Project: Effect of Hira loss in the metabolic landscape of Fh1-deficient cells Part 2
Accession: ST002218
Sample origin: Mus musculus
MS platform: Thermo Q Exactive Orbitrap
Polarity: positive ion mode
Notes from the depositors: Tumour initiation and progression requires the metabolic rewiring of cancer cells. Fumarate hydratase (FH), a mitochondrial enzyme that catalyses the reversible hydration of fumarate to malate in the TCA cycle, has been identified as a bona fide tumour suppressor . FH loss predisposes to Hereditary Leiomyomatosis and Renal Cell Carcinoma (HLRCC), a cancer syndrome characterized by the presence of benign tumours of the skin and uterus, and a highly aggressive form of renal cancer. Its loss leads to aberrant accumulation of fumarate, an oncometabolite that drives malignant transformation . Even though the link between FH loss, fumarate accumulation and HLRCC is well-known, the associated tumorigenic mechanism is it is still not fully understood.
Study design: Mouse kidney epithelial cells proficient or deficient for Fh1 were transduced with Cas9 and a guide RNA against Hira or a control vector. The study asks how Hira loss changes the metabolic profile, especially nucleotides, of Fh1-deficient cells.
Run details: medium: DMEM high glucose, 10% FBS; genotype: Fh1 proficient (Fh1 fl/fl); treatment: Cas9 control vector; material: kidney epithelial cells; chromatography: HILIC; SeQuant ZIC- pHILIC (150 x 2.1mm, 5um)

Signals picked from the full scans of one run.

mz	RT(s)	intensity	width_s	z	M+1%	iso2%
405.120	715	3.6e5	9	-	-	-
144.065	715	3.4e5	9	-	-	-
343.164	715	2.9e5	13	-	-	-
656.096	715	2.6e5	11	-	-	-
415.122	715	2.2e5	8	-	-	-
639.901	715	2.2e5	9	-	-	-
168.065	715	2.0e5	8	-	-	-
215.023	715	1.6e5	16	-	-	-
403.232	716	1.1e6	50	1	29	-
216.014	716	5.5e5	16	-	-	-
405.009	716	3.5e5	11	-	-	-
689.049	716	2.3e5	16	-	-	-
564.358	716	1.9e5	46	-	-	-
767.026	716	1.3e5	18	-	-	-
87.044	716	1.3e5	28	-	-	-
184.094	718	2.6e5	11	-	-	-
365.207	718	1.9e5	21	-	-	-
126.055	718	1.6e5	7	-	-	-
86.096	718	1.3e5	48	-	-	-
292.114	719	1.1e6	9	1	12	-
767.105	719	2.9e5	5	-	-	-
112.051	719	2.7e5	10	-	-	-
746.551	719	2.6e5	8	-	-	-
814.054	719	2.5e5	15	-	-	-
274.092	719	2.3e5	9	-	-	-
204.134	719	1.9e5	10	-	-	-
183.078	719	1.8e5	353	-	-	-
97.040	719	1.4e5	43	-	-	-
129.066	719	1.2e5	10	-	-	-
324.059	720	9.1e5	9	-	-	-
234.025	720	6.8e5	19	-	-	-
213.094	720	6.4e5	41	-	-	-
88.076	720	6.1e5	71	-	-	-
172.116	720	6.1e5	381	-	-	-
88.112	720	2.4e5	382	-	-	-
157.097	720	2.1e5	36	-	-	-
191.111	720	2.0e5	19	-	-	-
136.112	720	2.0e5	376	-	-	-
292.103	720	1.8e5	9	-	-	-
283.122	720	1.4e5	28	-	-	-
